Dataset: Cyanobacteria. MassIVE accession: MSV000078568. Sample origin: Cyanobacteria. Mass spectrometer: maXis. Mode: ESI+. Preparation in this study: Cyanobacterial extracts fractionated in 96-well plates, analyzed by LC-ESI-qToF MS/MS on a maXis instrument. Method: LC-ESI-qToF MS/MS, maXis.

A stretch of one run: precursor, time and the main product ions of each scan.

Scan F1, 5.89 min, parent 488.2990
488.296 / 999
331.178 / 149
278.166 / 104
207.147 / 99
199.139 / 96
323.674 / 94
275.201 / 93
316.208 / 93
225.119 / 91
230.074 / 91

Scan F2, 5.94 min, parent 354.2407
231.099 / 999
354.240 / 757
191.066 / 410
213.125 / 332
271.130 / 239
229.082 / 210
339.189 / 210
219.099 / 148
173.092 / 137
349.168 / 134

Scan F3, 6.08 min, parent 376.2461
376.248 / 999
333.168 / 180
121.100 / 83
187.025 / 79
276.245 / 79
277.108 / 76
351.019 / 76
374.163 / 75
149.059 / 72
321.101 / 72

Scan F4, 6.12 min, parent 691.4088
376.244 / 999
357.204 / 366
377.247 / 363
379.183 / 201
358.205 / 156
378.247 / 156
208.091 / 146
173.016 / 145
691.406 / 133
361.171 / 112

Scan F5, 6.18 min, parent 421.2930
421.291 / 999
385.233 / 131
351.190 / 86
340.883 / 59
221.057 / 48
149.020 / 48
222.153 / 48
139.075 / 47
419.299 / 47
217.051 / 46

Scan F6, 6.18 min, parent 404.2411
404.240 / 999
344.220 / 705
361.198 / 154
143.091 / 131
343.187 / 131
322.236 / 127
242.095 / 122
227.123 / 107
346.173 / 105
144.101 / 100

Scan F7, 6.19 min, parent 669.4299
357.202 / 999
335.219 / 553
359.216 / 390
207.096 / 349
358.204 / 314
341.212 / 243
151.036 / 210
667.380 / 180
193.086 / 174
229.081 / 174

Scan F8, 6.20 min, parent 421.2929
421.291 / 999
351.185 / 64
385.234 / 49
419.173 / 39
386.237 / 34
333.175 / 31
370.194 / 26
419.263 / 24
105.071 / 22
373.174 / 21

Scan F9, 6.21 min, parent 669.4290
357.204 / 999
335.217 / 413
358.206 / 376
359.218 / 302
207.100 / 269
360.224 / 264
247.131 / 241
257.111 / 160
273.148 / 145
376.245 / 144

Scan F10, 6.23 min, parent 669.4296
357.202 / 999
229.083 / 239
335.220 / 237
359.216 / 233
339.191 / 209
358.201 / 204
207.098 / 190
332.219 / 138
360.222 / 138
145.027 / 132

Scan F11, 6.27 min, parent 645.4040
335.218 / 999
207.099 / 656
332.218 / 302
333.203 / 284
336.221 / 266
333.171 / 241
206.126 / 190
351.182 / 180
152.073 / 119
317.212 / 113

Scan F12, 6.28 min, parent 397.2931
397.294 / 999
295.186 / 386
317.206 / 347
363.253 / 283
364.251 / 167
394.324 / 165
181.082 / 149
161.059 / 132
395.234 / 132
318.210 / 130

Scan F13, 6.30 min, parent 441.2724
441.275 / 999
286.172 / 272
219.103 / 105
100.117 / 99
279.101 / 85
123.046 / 77
166.883 / 77
299.184 / 77
195.083 / 75
255.137 / 72

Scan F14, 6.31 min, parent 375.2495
375.251 / 999
373.239 / 171
199.016 / 123
367.187 / 121
157.096 / 113
263.098 / 111
293.107 / 109
359.094 / 102
144.119 / 100
294.903 / 100

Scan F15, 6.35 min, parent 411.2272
375.249 / 999
376.257 / 214
380.207 / 115
240.139 / 93
331.222 / 89
231.184 / 85
329.132 / 85
411.225 / 85
233.161 / 82
371.183 / 82

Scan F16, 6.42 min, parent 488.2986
488.298 / 999
486.284 / 94
391.284 / 65
277.120 / 61
486.370 / 58
201.088 / 57
392.253 / 56
345.104 / 55
137.136 / 54
471.967 / 54

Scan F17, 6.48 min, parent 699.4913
390.261 / 999
391.265 / 217
166.082 / 130
332.223 / 92
222.108 / 58
392.269 / 42
383.219 / 32
243.019 / 30
697.362 / 30
341.225 / 28

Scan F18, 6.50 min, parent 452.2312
452.232 / 999
228.056 / 331
284.080 / 250
302.093 / 199
210.039 / 154
246.073 / 135
335.237 / 134
256.086 / 118
306.135 / 112
136.006 / 107

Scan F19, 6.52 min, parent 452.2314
452.228 / 999
210.046 / 306
228.052 / 299
136.012 / 195
390.259 / 175
302.087 / 156
154.014 / 155
391.264 / 151
284.078 / 124
146.998 / 116

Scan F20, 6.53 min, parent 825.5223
390.260 / 999
391.263 / 268
458.249 / 218
459.250 / 79
757.528 / 74
392.259 / 54
166.084 / 53
481.361 / 47
758.543 / 37
453.761 / 29

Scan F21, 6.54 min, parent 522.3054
406.183 / 999
522.305 / 477
390.260 / 400
407.188 / 237
260.020 / 225
306.059 / 155
278.027 / 114
391.262 / 114
217.060 / 108
324.069 / 100

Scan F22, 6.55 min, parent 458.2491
390.262 / 999
391.263 / 379
166.083 / 241
455.298 / 91
190.097 / 88
163.076 / 81
112.036 / 79
456.377 / 79
378.267 / 76
392.714 / 76

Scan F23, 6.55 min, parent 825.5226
390.261 / 999
391.263 / 484
458.249 / 335
456.315 / 136
757.528 / 133
459.242 / 113
488.301 / 102
336.153 / 99
481.366 / 97
293.111 / 86

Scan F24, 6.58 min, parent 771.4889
771.484 / 999
406.232 / 340
391.276 / 207
390.258 / 183
404.229 / 165
407.255 / 121
408.241 / 111
516.326 / 105
405.264 / 99
406.322 / 92

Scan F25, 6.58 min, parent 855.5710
488.298 / 999
489.300 / 414
390.266 / 268
490.306 / 176
388.240 / 158
202.952 / 94
486.279 / 81
852.359 / 78
622.847 / 72
410.070 / 71

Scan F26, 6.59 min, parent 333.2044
333.203 / 999
207.098 / 225
246.163 / 215
220.140 / 180
206.127 / 175
245.149 / 165
247.129 / 165
205.085 / 151
261.144 / 139
304.168 / 128

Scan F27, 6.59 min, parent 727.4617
727.459 / 999
390.260 / 726
391.262 / 245
388.244 / 197
389.249 / 146
429.277 / 118
166.083 / 111
724.430 / 98
392.263 / 92
205.087 / 77

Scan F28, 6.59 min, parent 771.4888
771.484 / 999
390.264 / 273
388.243 / 211
489.302 / 189
404.238 / 136
407.226 / 128
360.180 / 119
706.712 / 107
200.081 / 104
400.287 / 102

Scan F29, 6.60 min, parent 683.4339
683.433 / 999
390.262 / 169
299.201 / 83
680.395 / 80
450.164 / 75
607.387 / 73
420.408 / 72
349.242 / 70
333.192 / 69
597.312 / 68

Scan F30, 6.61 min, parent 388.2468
388.246 / 999
222.110 / 14
166.085 / 11
307.228 / 9
297.090 / 9
385.234 / 9
386.298 / 7
308.231 / 7
178.058 / 6
247.116 / 6

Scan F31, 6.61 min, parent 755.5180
388.245 / 999
390.261 / 772
389.248 / 213
391.264 / 201
392.264 / 46
392.310 / 46
222.114 / 31
394.323 / 29
166.081 / 26
392.225 / 24

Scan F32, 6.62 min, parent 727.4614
727.460 / 999
390.262 / 974
388.244 / 798
389.246 / 172
392.270 / 172
418.183 / 128
391.268 / 117
420.290 / 114
166.083 / 105
469.044 / 82

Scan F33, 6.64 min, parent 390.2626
390.260 / 999
388.245 / 545
166.082 / 32
222.109 / 25
176.069 / 15
223.112 / 13
343.194 / 13
223.062 / 12
167.087 / 12

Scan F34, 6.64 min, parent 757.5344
390.260 / 999
388.243 / 383
391.265 / 294
389.247 / 165
392.270 / 56
222.108 / 50
757.540 / 48
393.323 / 39
166.083 / 33
394.320 / 33

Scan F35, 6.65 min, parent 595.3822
595.379 / 999
289.144 / 93
277.958 / 63
282.071 / 63
317.203 / 63
261.141 / 62
509.278 / 62
199.092 / 61
530.321 / 61
155.017 / 59

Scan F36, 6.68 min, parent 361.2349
361.236 / 999
234.158 / 584
315.195 / 533
274.188 / 479
133.063 / 458
343.221 / 419
235.132 / 314
191.069 / 299
275.160 / 289
346.266 / 289

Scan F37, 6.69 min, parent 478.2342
478.232 / 999
91.057 / 86
132.002 / 83
405.048 / 80
163.076 / 77
151.075 / 76
325.183 / 76
193.161 / 74
209.083 / 74
367.439 / 74

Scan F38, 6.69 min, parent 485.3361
485.336 / 999
388.279 / 395
391.243 / 86
370.279 / 83
305.182 / 80
389.285 / 76
177.116 / 74
393.298 / 66
138.054 / 65
459.144 / 63

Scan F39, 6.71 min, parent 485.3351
485.335 / 999
388.281 / 143
305.180 / 80
388.240 / 52
389.291 / 48
390.261 / 36
392.261 / 33
287.174 / 32
370.266 / 32
391.256 / 31

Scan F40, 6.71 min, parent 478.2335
478.233 / 999
270.170 / 104
200.068 / 94
201.131 / 80
462.550 / 80
420.099 / 79
149.079 / 77
417.354 / 77
165.126 / 76
354.185 / 76

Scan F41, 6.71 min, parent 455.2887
455.288 / 999
272.163 / 250
453.242 / 113
390.257 / 104
389.208 / 77
143.088 / 73
262.127 / 68
389.255 / 67
95.051 / 65
385.026 / 65

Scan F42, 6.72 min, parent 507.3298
507.328 / 999
456.717 / 75
350.207 / 74
199.101 / 71
193.128 / 68
488.300 / 68
404.897 / 64
177.130 / 61
220.097 / 61
437.332 / 61

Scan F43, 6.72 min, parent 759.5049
392.232 / 999
390.259 / 874
388.246 / 635
391.265 / 364
389.250 / 212
393.236 / 202
394.232 / 196
166.080 / 105
187.085 / 78
222.107 / 71

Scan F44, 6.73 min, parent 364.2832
364.284 / 999
262.178 / 804
193.144 / 516
350.269 / 347
362.267 / 292
346.268 / 285
194.150 / 247
222.148 / 240
208.133 / 206
292.223 / 197

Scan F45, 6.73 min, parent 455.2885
455.288 / 999
272.160 / 266
390.267 / 178
131.089 / 111
358.863 / 102
425.152 / 78
372.204 / 77
215.050 / 74
293.152 / 72
355.231 / 66

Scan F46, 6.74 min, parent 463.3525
463.355 / 999
168.139 / 604
283.202 / 539
237.198 / 309
265.193 / 280
388.252 / 207
186.152 / 169
337.157 / 169
286.162 / 163
221.199 / 161

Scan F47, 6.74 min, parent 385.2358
219.099 / 999
177.051 / 527
385.236 / 515
259.131 / 478
309.143 / 398
383.183 / 380
364.089 / 374
302.211 / 337
208.177 / 331
165.047 / 319

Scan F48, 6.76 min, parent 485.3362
485.335 / 999
388.282 / 103
305.182 / 53
389.284 / 26
208.130 / 14
306.186 / 10
287.173 / 8
457.339 / 8
370.267 / 7
268.153 / 7

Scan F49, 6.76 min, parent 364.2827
364.283 / 999
193.145 / 476
346.273 / 407
208.131 / 230
362.245 / 215
222.147 / 207
194.150 / 190
263.178 / 167
234.149 / 155
350.268 / 125

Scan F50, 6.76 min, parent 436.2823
436.281 / 999
349.237 / 938
366.237 / 302
348.231 / 288
418.270 / 227
298.179 / 176
381.231 / 176
419.269 / 176
391.244 / 168
133.097 / 166

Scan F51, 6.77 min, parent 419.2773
419.276 / 999
375.193 / 130
279.249 / 80
171.040 / 70
191.171 / 68
321.329 / 65
260.132 / 64
277.135 / 60
319.170 / 60
369.275 / 60

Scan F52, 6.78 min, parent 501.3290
501.329 / 999
308.147 / 272
303.168 / 269
309.147 / 137
262.145 / 100
304.172 / 94
211.093 / 78
159.116 / 75
290.137 / 56
263.137 / 56

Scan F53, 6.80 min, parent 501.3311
501.331 / 999
308.148 / 155
303.168 / 116
309.150 / 35
262.141 / 34
211.094 / 31
251.199 / 22
304.172 / 17
138.054 / 11
184.130 / 9

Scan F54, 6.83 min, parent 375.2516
375.250 / 999
307.157 / 244
289.151 / 173
295.164 / 162
161.131 / 100
308.170 / 96
148.079 / 93
149.095 / 88
252.153 / 86
290.164 / 86

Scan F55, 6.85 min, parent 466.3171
286.162 / 999
466.314 / 743
463.299 / 416
168.135 / 409
268.153 / 392
464.306 / 382
240.159 / 358
265.188 / 319
269.158 / 274
390.263 / 210

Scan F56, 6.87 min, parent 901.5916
488.298 / 999
436.283 / 508
489.300 / 381
350.205 / 238
485.334 / 184
437.287 / 156
490.299 / 91
486.334 / 89
309.201 / 77
901.581 / 68

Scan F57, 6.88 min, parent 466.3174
466.316 / 999
286.166 / 812
268.153 / 791
463.301 / 377
116.070 / 318
287.165 / 312
240.158 / 282
464.307 / 261
390.257 / 165
181.156 / 122

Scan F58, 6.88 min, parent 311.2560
311.256 / 999
159.080 / 94
291.234 / 88
288.123 / 85
295.070 / 85
309.140 / 84
197.024 / 81
224.899 / 76
265.070 / 76
231.102 / 72

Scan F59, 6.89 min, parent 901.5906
488.297 / 999
436.282 / 387
485.333 / 250
489.298 / 250
437.289 / 124
350.209 / 121
349.201 / 83
175.111 / 61
308.152 / 61
390.242 / 61

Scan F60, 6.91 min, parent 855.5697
488.297 / 999
489.300 / 259
490.299 / 204
390.262 / 141
390.291 / 127
802.538 / 89
165.128 / 71
388.248 / 71
500.854 / 71
543.543 / 71

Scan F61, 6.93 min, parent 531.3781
531.374 / 999
485.333 / 243
305.182 / 208
388.283 / 159
486.343 / 128
389.278 / 95
420.198 / 55
145.074 / 51
175.101 / 51
426.227 / 50

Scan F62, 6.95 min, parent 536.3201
536.319 / 999
420.199 / 938
421.202 / 256
280.152 / 133
278.135 / 110
237.108 / 99
518.306 / 77
422.204 / 70
533.379 / 61
335.166 / 51

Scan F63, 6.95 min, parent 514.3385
480.332 / 999
496.324 / 536
380.200 / 357
256.155 / 284
514.339 / 279
210.116 / 251
257.154 / 230
258.169 / 200
497.339 / 162
336.213 / 157

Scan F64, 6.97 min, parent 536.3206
536.319 / 999
420.198 / 743
421.202 / 120
280.150 / 93
518.307 / 60
176.067 / 37
422.206 / 35
533.383 / 35
237.106 / 34
183.099 / 33

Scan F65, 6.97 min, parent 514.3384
480.332 / 999
496.328 / 820
258.170 / 362
514.337 / 287
380.205 / 264
481.337 / 255
256.152 / 251
115.073 / 250
497.322 / 250
462.318 / 224

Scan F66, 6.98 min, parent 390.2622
390.260 / 999
388.241 / 128
287.158 / 88
311.262 / 82
315.163 / 80
325.147 / 80
355.282 / 80
387.224 / 80
293.177 / 76
246.209 / 71

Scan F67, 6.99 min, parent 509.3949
463.352 / 999
283.201 / 447
464.354 / 410
168.136 / 388
265.188 / 314
507.329 / 242
509.394 / 230
237.196 / 145
298.200 / 142
156.139 / 135

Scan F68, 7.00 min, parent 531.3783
531.377 / 999
485.335 / 320
388.283 / 147
305.183 / 143
486.340 / 109
420.196 / 83
389.286 / 65
287.173 / 58
306.188 / 42
208.131 / 41

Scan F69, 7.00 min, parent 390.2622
390.260 / 999
388.246 / 190
222.106 / 186
311.257 / 166
332.111 / 106
320.865 / 104
168.088 / 96
312.258 / 94
147.112 / 91
237.077 / 87

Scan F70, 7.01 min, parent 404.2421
404.242 / 999
236.088 / 682
180.062 / 513
344.224 / 439
115.079 / 425
181.066 / 398
314.102 / 358
401.275 / 351
185.130 / 331
302.134 / 324

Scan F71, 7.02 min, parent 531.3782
531.377 / 999
485.334 / 175
388.282 / 80
305.184 / 74
486.340 / 62
306.185 / 38
389.284 / 34
287.173 / 28
208.135 / 18
320.184 / 18

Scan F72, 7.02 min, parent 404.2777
404.277 / 999
181.098 / 81
344.216 / 48
236.090 / 46
362.238 / 43
203.179 / 40
336.948 / 40
173.129 / 39
263.272 / 38
180.096 / 37

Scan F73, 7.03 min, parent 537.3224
420.198 / 999
537.326 / 296
280.151 / 182
421.198 / 172
534.388 / 167
278.103 / 148
311.257 / 115
334.157 / 110
237.115 / 104
250.104 / 98

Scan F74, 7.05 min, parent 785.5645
404.273 / 999
405.282 / 208
785.563 / 123
362.223 / 97
143.083 / 90
700.397 / 69
180.097 / 64
447.221 / 64
156.047 / 61
545.182 / 61

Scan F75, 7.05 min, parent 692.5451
404.276 / 999
405.279 / 255
406.290 / 103
313.073 / 96
311.258 / 86
344.222 / 82
128.950 / 70
181.101 / 64
371.152 / 62
312.262 / 61

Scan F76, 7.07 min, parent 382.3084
364.283 / 999
365.289 / 152
382.307 / 140
257.111 / 134
114.056 / 107
366.283 / 99
179.182 / 97
232.181 / 84
339.224 / 84
241.210 / 82

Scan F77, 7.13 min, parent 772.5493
311.255 / 999
484.283 / 818
485.284 / 258
488.294 / 254
312.257 / 190
390.262 / 179
149.061 / 152
206.129 / 121
229.125 / 117
226.110 / 112

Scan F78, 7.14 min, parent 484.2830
484.281 / 999
305.184 / 90
345.231 / 80
428.193 / 67
157.135 / 63
286.177 / 63
299.214 / 62
308.085 / 62
212.115 / 61
213.101 / 61

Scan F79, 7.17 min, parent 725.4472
725.445 / 999
311.258 / 135
613.367 / 78
612.359 / 74
545.680 / 58
225.144 / 56
501.322 / 56
461.231 / 53
689.432 / 53
335.178 / 51

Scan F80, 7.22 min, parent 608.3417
608.336 / 999
492.218 / 849
493.226 / 281
309.130 / 177
255.120 / 175
311.253 / 171
352.178 / 158
226.957 / 132
606.425 / 122
539.333 / 118

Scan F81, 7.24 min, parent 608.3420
608.337 / 999
492.220 / 843
493.221 / 312
352.170 / 170
255.116 / 134
309.130 / 121
311.256 / 106
350.156 / 85
590.339 / 65
605.420 / 62

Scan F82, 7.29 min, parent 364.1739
364.173 / 999
315.160 / 101
316.166 / 71
286.312 / 68
361.235 / 61
362.241 / 60
234.190 / 53
234.145 / 50
333.174 / 47
251.841 / 43

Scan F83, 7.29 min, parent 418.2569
372.252 / 999
418.256 / 671
350.270 / 339
373.256 / 222
351.271 / 137
374.255 / 137
142.089 / 121
211.085 / 103
321.184 / 99
105.076 / 91

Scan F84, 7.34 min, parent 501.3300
501.325 / 999
308.146 / 174
404.278 / 165
321.175 / 155
251.130 / 137
433.253 / 135
441.222 / 129
478.230 / 123
239.097 / 121
236.027 / 115

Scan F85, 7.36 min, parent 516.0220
480.046 / 999
478.047 / 646
482.043 / 528
479.051 / 383
516.024 / 325
481.049 / 280
496.325 / 266
368.205 / 257
514.028 / 136
480.331 / 131

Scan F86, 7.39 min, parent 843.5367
501.329 / 999
502.333 / 465
843.530 / 437
503.339 / 289
404.275 / 232
311.254 / 212
297.180 / 181
797.534 / 170
446.285 / 165
372.261 / 150

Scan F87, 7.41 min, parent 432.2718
432.272 / 999
372.248 / 453
142.085 / 122
430.390 / 109
373.251 / 103
321.243 / 98
222.957 / 85
350.266 / 79
165.133 / 75
366.854 / 74

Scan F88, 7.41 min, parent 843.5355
501.326 / 999
502.333 / 467
843.532 / 349
479.343 / 145
528.200 / 113
483.324 / 96
418.255 / 95
485.341 / 93
472.298 / 89
740.479 / 83

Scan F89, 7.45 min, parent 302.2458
302.245 / 999
105.070 / 186
300.334 / 159
107.076 / 113
99.042 / 107
284.138 / 107
200.941 / 100
165.088 / 95
169.113 / 95
128.069 / 93

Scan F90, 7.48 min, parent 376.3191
376.319 / 999
374.239 / 28
327.194 / 23
297.180 / 23
97.989 / 21
374.300 / 18
145.096 / 18
310.869 / 18
361.254 / 18
334.920 / 17

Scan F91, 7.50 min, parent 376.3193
376.319 / 999
297.174 / 8
316.265 / 8
316.166 / 7
348.157 / 7
309.170 / 7
328.231 / 7
374.317 / 6
236.143 / 6
122.055 / 6

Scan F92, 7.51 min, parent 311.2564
311.255 / 999
309.133 / 101
309.176 / 66
279.706 / 49
221.940 / 48
197.075 / 46
308.746 / 44
196.109 / 43
307.230 / 43
193.086 / 42

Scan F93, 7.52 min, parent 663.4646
376.317 / 999
663.464 / 883
311.258 / 476
377.208 / 307
375.195 / 165
312.257 / 151
377.318 / 128
299.035 / 122
379.213 / 114
176.082 / 112

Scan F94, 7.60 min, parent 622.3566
622.358 / 999
506.236 / 402
619.435 / 199
507.238 / 189
464.188 / 181
392.170 / 123
323.153 / 90
620.444 / 76
465.189 / 72
604.336 / 67

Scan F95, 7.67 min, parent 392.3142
392.313 / 999
221.176 / 367
250.178 / 234
374.302 / 226
267.103 / 120
290.208 / 116
220.165 / 113
164.103 / 104
262.180 / 92
192.138 / 86

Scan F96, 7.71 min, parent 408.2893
408.285 / 999
237.152 / 637
327.181 / 637
405.193 / 519
239.119 / 509
177.161 / 500
373.160 / 500
191.034 / 490
284.194 / 490
311.255 / 490

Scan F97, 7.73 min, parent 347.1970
347.196 / 999
342.184 / 85
251.109 / 76
277.176 / 71
119.085 / 68
324.211 / 68
122.064 / 67
127.147 / 65
201.164 / 61
249.041 / 60

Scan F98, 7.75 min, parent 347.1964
347.196 / 999
341.180 / 119
114.973 / 56
248.027 / 56
162.142 / 55
211.151 / 54
130.081 / 51
173.131 / 47
345.270 / 46
270.323 / 43

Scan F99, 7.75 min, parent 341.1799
341.178 / 999
241.083 / 74
281.804 / 74
233.084 / 63
111.979 / 60
139.016 / 60
223.071 / 60
183.040 / 58
192.042 / 58
209.088 / 56

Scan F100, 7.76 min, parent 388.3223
262.178 / 999
341.179 / 361
374.299 / 194
113.095 / 173
342.178 / 138
250.177 / 114
192.137 / 90
130.118 / 74
261.172 / 73
221.174 / 67

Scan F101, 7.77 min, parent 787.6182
418.291 / 999
392.312 / 332
419.295 / 292
262.178 / 155
374.307 / 67
263.179 / 60
420.300 / 56
286.169 / 50
467.327 / 47
222.110 / 36

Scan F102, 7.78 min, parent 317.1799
317.179 / 999
109.098 / 88
223.100 / 78
199.073 / 74
297.149 / 67
203.051 / 66
243.210 / 63
153.021 / 61
279.131 / 59
151.046 / 58

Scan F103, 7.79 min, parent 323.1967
323.196 / 999
321.236 / 62
124.892 / 46
241.158 / 44
151.115 / 44
112.118 / 42
258.198 / 40
283.886 / 40
160.116 / 40
219.173 / 40

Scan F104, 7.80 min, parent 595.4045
317.179 / 999
335.190 / 409
318.184 / 213
336.194 / 100
358.203 / 37
301.202 / 33
316.231 / 27
321.166 / 24
262.178 / 22

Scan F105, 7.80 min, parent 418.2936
418.292 / 999
166.086 / 103
416.266 / 85
375.295 / 72
397.219 / 54
141.087 / 53
340.281 / 52
134.097 / 51
187.014 / 51
222.107 / 51

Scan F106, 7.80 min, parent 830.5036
830.504 / 999
784.496 / 475
488.302 / 305
459.297 / 303
444.270 / 266
361.235 / 263
431.289 / 261
739.458 / 248
492.284 / 240
785.502 / 222

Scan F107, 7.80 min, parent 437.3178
317.179 / 999
335.190 / 557
279.230 / 453
318.182 / 423
185.081 / 79
321.171 / 77
280.235 / 69
336.190 / 67
137.133 / 65
210.160 / 61

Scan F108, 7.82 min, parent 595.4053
317.179 / 999
335.190 / 579
318.182 / 288
336.193 / 122
316.234 / 70
319.182 / 46
358.204 / 43
301.202 / 38
593.229 / 27
302.209 / 24

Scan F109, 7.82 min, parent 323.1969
323.195 / 999
321.239 / 70
147.117 / 46
309.226 / 41
293.186 / 40
161.095 / 39
299.892 / 38
261.216 / 35
307.171 / 35
151.147 / 34

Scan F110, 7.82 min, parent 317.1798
317.179 / 999
279.228 / 197
95.083 / 91
110.976 / 84
167.047 / 79
280.236 / 79
279.127 / 76
95.050 / 72
97.967 / 71
109.103 / 70

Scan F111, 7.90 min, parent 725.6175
374.304 / 999
375.305 / 346
722.468 / 134
309.246 / 89
239.107 / 88
69.066 / 86
722.425 / 86
510.297 / 85
303.183 / 80
451.233 / 80

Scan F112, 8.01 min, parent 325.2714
325.271 / 999
323.194 / 369
286.164 / 69
261.740 / 57
180.127 / 48
286.313 / 48
198.135 / 46
179.090 / 45
139.016 / 44
283.239 / 43

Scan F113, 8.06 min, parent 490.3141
490.313 / 999
488.299 / 309
266.135 / 51
267.137 / 48
278.134 / 43
487.364 / 42
487.294 / 30
176.071 / 28
180.085 / 25
431.168 / 25

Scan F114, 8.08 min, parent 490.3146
490.314 / 999
488.300 / 121
266.135 / 69
169.083 / 30
176.070 / 29
362.201 / 28
278.133 / 27
264.118 / 21
488.250 / 18
449.231 / 17

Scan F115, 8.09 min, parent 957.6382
490.310 / 999
491.318 / 707
492.312 / 127
488.346 / 107
409.180 / 91
149.090 / 77
362.931 / 74
459.203 / 74
335.164 / 70
169.054 / 68

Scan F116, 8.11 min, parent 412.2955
376.318 / 999
377.320 / 388
412.296 / 367
299.192 / 257
370.220 / 131
394.245 / 102
378.325 / 93
250.125 / 87
351.115 / 87
376.242 / 84

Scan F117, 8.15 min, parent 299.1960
299.197 / 999
257.248 / 107
238.231 / 96
197.095 / 83
297.248 / 83
110.958 / 76
232.931 / 74
167.037 / 73
239.846 / 71
220.216 / 70

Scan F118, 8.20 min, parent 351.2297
351.228 / 999
349.219 / 163
335.298 / 105
293.213 / 99
313.201 / 96
249.143 / 94
331.304 / 83
333.276 / 83
265.087 / 74
209.160 / 72
